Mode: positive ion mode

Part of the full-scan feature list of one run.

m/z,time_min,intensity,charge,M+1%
102.948,0.45,5.1e0,-,-
106.991,0.46,5.9e0,-,-
297.101,0.46,5.9e0,-,-
156.975,0.47,6.3e0,-,-
128.031,0.49,6.7e0,-,-
163.946,0.50,5.1e0,-,-
139.964,0.52,1.0e1,-,-
112.961,0.53,9.1e0,-,-
236.947,0.53,5.1e0,-,-
113.967,0.54,4.5e1,-,-
142.965,0.54,1.4e1,-,-
158.001,0.54,1.0e1,-,-
128.954,0.55,2.9e1,-,-
186.963,0.56,1.4e1,-,-
115.968,0.56,7.1e0,-,-
143.964,0.57,2.0e1,-,-
153.004,0.57,5.1e0,-,-
118.944,0.58,1.2e1,-,-
102.092,0.59,1.9e1,-,-
128.950,0.60,2.0e1,-,-
139.965,0.61,1.0e1,-,-
140.965,0.61,5.1e0,-,-
182.958,0.63,7.1e0,-,-
130.966,0.66,2.1e1,-,-
386.921,0.70,4.0e1,-,-
610.886,0.70,4.0e1,-,-
131.041,0.70,3.8e1,-,-
132.997,0.70,2.1e1,-,-
124.042,0.70,1.3e1,-,-
153.037,0.71,2.9e1,-,-
189.099,0.71,2.7e1,-,-
105.005,0.71,1.9e1,-,-
148.049,0.71,1.4e1,-,-
100.025,0.72,4.5e1,-,-
123.042,0.72,4.3e1,-,-
300.907,0.72,3.4e1,-,-
556.868,0.72,2.9e1,-,-
151.954,0.72,1.5e1,-,-
402.946,0.72,1.3e1,-,-
102.025,0.72,1.2e1,-,-
